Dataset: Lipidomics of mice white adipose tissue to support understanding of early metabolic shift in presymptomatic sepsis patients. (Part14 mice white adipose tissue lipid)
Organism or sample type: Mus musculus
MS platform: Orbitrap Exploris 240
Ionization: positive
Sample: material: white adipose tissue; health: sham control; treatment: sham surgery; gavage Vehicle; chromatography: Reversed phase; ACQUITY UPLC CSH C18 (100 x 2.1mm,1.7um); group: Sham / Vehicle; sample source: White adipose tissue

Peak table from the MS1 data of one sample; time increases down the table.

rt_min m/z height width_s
3.36 595.157 3.2e6 5
3.36 840.157 2.7e6 4
3.36 896.220 1.5e6 4
3.37 690.138 1.9e6 3
3.37 868.189 6.4e5 5
3.38 588.447 4.6e5 3
3.39 838.178 3.7e5 8
3.41 778.211 4.3e6 5
3.41 524.129 1.1e6 3
3.41 613.145 1.0e6 3
3.41 452.446 8.5e5 4
3.41 807.244 3.6e5 4
3.42 582.171 4.5e5 7
3.45 461.151 3.4e6 3
3.45 299.078 1.5e6 4
3.45 221.084 1.5e6 3
3.45 482.173 1.4e6 4
3.45 506.209 1.3e6 3
3.45 499.107 1.2e6 3
3.45 375.095 7.7e5 5
3.45 340.285 4.0e5 5
3.45 483.134 3.9e5 3
3.46 299.062 5.7e6 5
3.46 670.242 5.5e6 5
3.46 723.588 5.4e6 5
3.46 362.298 5.0e6 5
3.46 649.124 3.0e6 4
3.46 298.082 2.3e6 4
3.46 281.051 1.9e6 4
3.46 239.095 1.4e6 4
3.46 300.061 1.2e6 5
3.46 301.058 1.0e6 4
3.46 642.209 5.1e5 4
3.46 435.063 4.2e5 3
3.47 611.168 6.2e6 4
3.47 429.089 5.3e6 4
3.47 612.168 4.6e6 4
3.47 684.257 4.4e6 4
3.47 202.078 3.4e6 5
3.47 503.107 3.2e6 4
3.47 447.099 2.0e6 4
3.47 415.037 1.5e6 4
3.47 203.086 6.6e5 5
3.47 610.184 4.6e5 3
3.47 577.126 3.8e5 3
3.47 227.022 3.7e5 5
3.48 651.102 6.3e6 3
3.48 672.219 6.1e6 4
3.48 686.233 3.4e6 3
3.48 523.096 3.0e6 3
3.48 579.105 1.9e6 3
3.48 563.074 1.7e6 4
3.48 475.003 1.1e6 4
3.48 644.188 7.3e5 3
3.48 697.100 6.0e5 4
3.49 640.231 1.4e6 3
3.49 690.160 7.5e5 3
3.49 360.363 5.9e5 40
3.49 655.193 5.2e5 3
3.49 566.176 4.9e5 5
3.49 646.187 3.9e5 3
3.50 224.128 7.8e5 23
3.52 671.135 8.7e5 5
3.52 716.193 6.2e5 5
3.52 512.467 5.1e5 4
3.53 781.211 9.9e5 5
3.53 653.127 7.4e5 4
3.53 806.243 5.8e5 5
3.53 834.275 4.6e5 12
3.54 746.203 8.9e5 3
3.55 690.140 4.2e6 4
3.55 718.170 1.0e6 3
3.55 896.221 5.0e5 5
3.58 546.407 2.3e6 4
3.58 473.318 1.2e6 4
3.58 632.194 7.5e5 11
3.58 584.451 5.4e5 3
3.58 842.158 4.7e5 5
3.58 610.184 3.8e5 5
3.58 701.526 3.8e5 5
3.59 225.043 2.4e6 4
3.59 301.058 1.5e6 5
3.59 564.160 1.2e6 4
3.59 224.063 1.0e6 5
3.59 522.067 9.7e5 5
3.59 505.086 9.7e5 7
3.59 227.022 9.5e5 4
3.59 225.061 6.2e5 5
3.59 640.231 6.1e5 3
3.59 283.030 5.0e5 5
3.59 341.109 4.8e5 5
3.59 489.056 4.7e5 5
3.60 297.082 5.8e6 5
3.60 503.107 5.1e6 4
3.60 559.074 4.9e6 4
3.60 281.052 3.2e6 5
3.60 300.061 3.1e6 4
3.60 203.086 1.8e6 3
3.60 368.425 1.5e6 5
3.60 543.101 1.3e6 4
3.60 539.102 8.9e5 3
3.60 248.059 6.8e5 4
3.60 288.922 4.4e5 4
3.60 227.449 4.1e5 4
3.60 226.042 3.9e5 4
3.60 322.078 3.7e5 5
3.60 508.087 3.7e5 5
3.61 631.195 1.6e6 12
3.61 552.160 1.1e6 5
3.61 838.178 8.2e5 6
3.61 908.293 3.7e5 5
3.61 633.150 3.7e5 5
3.62 688.198 1.3e6 4
3.62 852.230 1.0e6 4
3.63 723.588 5.6e6 4
3.64 355.070 6.3e6 5
3.64 362.298 2.5e6 4
3.64 499.107 1.3e6 4
3.64 483.134 7.2e5 4
3.65 598.112 4.8e5 9
3.66 688.162 3.2e6 6
3.67 614.179 4.1e5 5
3.67 716.193 4.0e5 5
3.69 562.402 5.1e5 3
3.70 582.208 4.3e5 3
3.71 459.302 4.9e6 3
3.71 476.329 4.3e6 3
3.71 504.360 2.7e6 3
3.71 762.180 2.1e6 5
3.71 518.376 1.5e6 3
3.75 268.978 6.1e6 5
3.75 651.145 6.0e6 5
3.75 520.139 5.7e6 5
3.75 726.141 5.3e6 7
3.75 743.239 4.9e6 5
3.75 341.018 3.5e6 7
3.76 281.051 6.3e6 3
3.76 729.224 4.6e6 7
3.76 248.059 4.4e6 4
3.76 227.450 3.9e6 5
3.76 227.022 3.9e6 6
3.76 224.063 3.7e6 5
3.76 308.025 3.4e6 5
3.77 225.060 6.5e6 4
3.77 299.079 4.3e6 4
3.77 389.112 2.8e6 6
3.78 727.141 2.6e6 5
3.78 718.230 2.3e6 7
3.79 716.229 4.5e6 10
3.79 762.274 3.9e6 7
3.82 763.181 2.2e6 3
3.82 597.154 2.1e6 3
3.83 656.226 3.3e6 4
3.83 633.151 3.1e6 4
3.83 762.179 2.7e6 5
3.83 649.123 2.2e6 3
3.84 657.227 2.3e6 3
3.84 240.096 9.0e5 22
3.85 572.422 1.6e6 6
3.85 852.231 1.3e6 3
3.85 672.241 1.0e6 3
3.85 499.333 7.4e5 5
3.86 388.394 1.4e6 19
3.87 554.176 2.4e6 35
3.87 480.157 4.0e5 5
3.88 354.409 1.6e6 4
3.88 778.212 4.2e5 8
3.89 238.099 2.1e6 58
3.89 612.165 1.0e6 6
3.89 840.158 5.5e5 4
3.89 614.163 4.6e5 3
3.90 669.154 2.4e6 4
3.90 670.153 1.7e6 4
3.90 671.154 1.4e6 3
3.90 709.145 1.3e6 3
3.90 492.193 7.8e5 3
3.91 816.574 3.8e5 5
3.95 360.324 1.2e6 5
3.96 340.394 3.3e6 5
3.96 582.171 7.8e5 4
3.96 560.423 4.5e5 3
3.96 422.294 3.7e5 4
3.97 744.224 3.4e6 5
3.97 716.193 1.9e6 5
3.97 522.204 4.9e5 7
3.98 653.124 6.0e5 7
4.00 410.318 5.8e6 4
4.00 432.300 2.3e6 4
4.00 409.310 1.5e6 5
4.00 448.274 4.7e5 5
4.01 612.164 1.1e6 13
4.04 594.158 1.7e6 5
4.04 836.253 1.4e6 4
4.04 780.190 1.3e6 3
4.04 808.222 8.7e5 3
4.04 785.146 4.6e5 3
4.06 760.254 6.1e6 5
4.06 709.148 4.8e6 5
4.06 725.120 2.0e6 5
4.06 711.201 5.0e5 4
4.06 816.574 4.4e5 5
4.06 579.104 4.3e5 5
4.07 746.238 4.6e6 5
4.07 747.240 3.5e6 5
4.07 850.179 1.3e6 5
4.07 586.438 1.2e6 5
4.07 764.180 1.0e6 8
4.07 805.120 8.3e5 5
4.07 597.115 8.0e5 3
4.07 840.158 7.3e5 4
4.07 806.121 7.2e5 5
4.07 513.349 6.5e5 4
4.07 896.220 6.3e5 4
4.07 730.209 6.0e5 8
4.07 868.190 5.8e5 4
4.07 718.208 5.6e5 4
4.07 864.194 5.4e5 5
4.07 878.210 5.4e5 4
4.07 865.195 5.3e5 4
4.07 552.160 4.7e5 5
4.09 656.226 2.0e6 18
4.10 538.181 4.4e6 5
4.11 429.089 1.2e6 6
4.11 447.099 7.2e5 6
4.11 441.298 4.5e5 14
4.11 880.262 4.4e5 5
4.11 398.399 3.8e5 4
4.12 908.293 8.7e5 5
4.12 664.286 7.3e5 3
4.12 702.149 4.8e5 3
4.13 505.087 6.4e6 4
4.13 744.261 3.9e6 5
4.13 577.127 3.2e6 4
4.13 489.055 2.1e6 5
4.13 490.056 1.2e6 4
4.13 419.316 8.9e5 14
4.13 684.202 8.7e5 3
4.13 431.068 7.8e5 14
4.13 492.405 5.7e5 19
4.13 639.183 4.1e5 2
4.14 685.186 4.0e6 5
4.14 758.276 3.5e6 5
4.14 723.143 3.1e6 5
4.14 707.169 3.0e6 4
4.14 746.260 1.9e6 3
4.14 637.184 7.8e5 3
4.15 445.120 5.1e6 6
4.15 368.425 4.6e5 51
4.15 357.067 4.0e5 9
4.16 299.062 5.3e6 5
4.16 203.086 1.9e6 5
4.16 415.036 1.2e6 5
4.16 716.228 1.1e6 5
4.16 601.180 6.9e5 6
4.16 285.010 4.4e5 3
4.16 633.190 3.9e5 11
4.17 638.270 5.3e6 5
4.17 536.165 1.7e6 5
4.17 618.155 1.6e6 5
4.17 619.152 1.5e6 3
4.17 281.053 1.2e6 5
4.17 223.060 1.1e6 3
4.17 359.028 1.0e6 3
4.17 579.196 9.8e5 5
4.17 611.239 9.6e5 4
4.17 581.198 9.1e5 5
4.17 356.070 8.5e5 8
4.17 360.362 7.0e5 34
4.17 227.451 6.6e5 5
4.17 580.195 6.3e5 6
4.17 602.179 5.8e5 5
4.17 416.037 5.6e5 4
4.17 281.044 5.3e5 3
4.19 503.887 3.8e6 5
4.19 617.153 2.4e6 5
4.19 209.102 1.8e6 4
4.19 623.235 1.2e6 4
4.19 600.147 1.1e6 9
4.19 610.239 1.0e6 5
4.19 1006.766 9.6e5 4
4.19 652.285 7.5e5 5
4.19 622.238 6.4e5 5
4.19 635.147 5.1e5 8
4.19 528.409 4.3e5 6
4.20 649.124 1.1e6 12
4.20 650.125 8.0e5 7
4.20 300.144 5.5e5 19
4.20 634.150 5.4e5 11
4.21 822.147 6.7e6 4
4.21 670.241 2.2e6 37
4.21 878.209 1.0e6 4
4.21 658.225 9.7e5 20
4.21 864.194 4.6e5 3
4.22 850.178 9.8e5 4
4.22 595.159 9.3e5 3
4.23 633.150 8.7e5 12
4.23 732.187 6.6e5 3
4.23 441.297 4.1e5 4
4.23 734.186 3.9e5 3
4.26 653.124 7.2e5 5
4.27 852.230 4.2e6 6
4.27 778.210 9.9e5 4
4.28 758.276 4.8e6 4
4.28 668.177 4.6e6 5
4.28 669.177 3.3e6 5
4.28 723.143 3.0e6 5
4.28 505.087 2.9e6 5
4.28 744.261 2.8e6 6
4.28 707.169 2.7e6 5
4.28 595.136 1.7e6 4
4.28 806.243 7.4e5 3
4.28 716.229 7.4e5 4
4.28 880.262 4.0e5 4
4.28 743.175 3.9e5 5
4.28 729.225 3.7e5 4
4.29 521.117 1.4e6 5
4.33 538.181 2.7e6 5
4.33 656.190 6.8e5 5
4.33 431.104 4.3e5 4
4.34 598.149 1.5e6 5
4.36 224.128 9.5e5 54
4.36 927.249 9.4e5 5
4.36 926.249 9.3e5 5
4.37 788.196 1.3e6 7
4.37 764.270 5.5e5 7
4.37 823.238 5.1e5 9
4.38 726.530 2.0e6 5
4.38 850.179 1.4e6 5
4.38 223.064 1.2e6 13
4.38 878.210 6.5e5 5
4.38 764.106 5.4e5 6
4.38 843.075 4.5e5 5
4.38 698.499 4.4e5 4
4.39 670.468 1.6e6 5
4.39 711.111 4.9e5 10
4.39 1006.768 4.4e5 5
4.40 804.227 3.9e6 7
4.40 714.250 3.4e6 5
4.40 429.089 1.5e6 12
4.40 503.887 1.3e6 5
4.40 864.194 7.7e5 5
4.40 313.114 4.8e5 4
4.40 777.196 4.0e5 7
4.41 727.143 4.9e6 8
4.41 783.110 4.1e6 6
4.41 818.242 2.4e6 8
4.42 853.231 2.6e6 5
4.44 808.223 2.4e6 5
4.44 789.197 1.1e6 7
4.44 785.147 8.3e5 9
4.44 767.135 7.8e5 5
4.44 776.195 6.6e5 7
4.44 801.120 5.3e5 5
4.44 496.473 4.5e5 5
4.45 836.253 3.5e6 5
4.45 745.153 2.4e6 5
4.45 822.236 1.0e6 9
4.45 632.224 7.1e5 5
4.45 577.126 6.6e5 5
4.45 824.234 4.9e5 5
4.45 578.127 4.2e5 6
4.46 758.276 5.0e6 6
4.47 422.399 1.6e6 5
4.47 708.106 4.4e5 3
4.47 239.103 3.8e5 21
4.49 972.164 4.3e6 9
4.49 239.095 2.1e6 5
4.49 221.084 2.0e6 5
4.49 535.170 1.8e6 9
4.49 1028.227 1.4e6 5
4.49 926.248 8.5e5 5
4.49 553.253 5.6e5 5
4.49 223.059 4.5e5 3
4.49 553.152 4.3e5 3
4.50 580.228 2.7e6 5
4.50 431.068 1.9e6 5
4.50 927.250 8.0e5 5
4.50 375.096 4.0e5 5
4.51 573.125 6.6e5 8
4.52 424.333 2.6e6 5
4.52 505.086 1.5e6 5
4.52 423.326 1.1e6 5
4.52 507.084 4.8e5 6
4.53 822.481 4.8e6 5
4.54 829.584 2.5e6 4
4.54 843.603 1.2e6 4
4.54 857.614 8.2e5 5
4.54 823.604 6.5e5 5
4.55 714.249 1.8e6 5
4.55 672.131 4.6e5 29
4.57 376.313 2.8e6 4
4.57 751.618 2.5e6 5
4.57 837.199 1.8e6 5
4.58 613.111 2.2e6 5
4.58 836.200 2.1e6 6
4.58 300.061 1.2e6 5
4.58 634.092 1.1e6 4
4.58 225.043 7.2e5 5
4.58 1002.194 6.7e5 5
4.58 374.081 6.0e5 4
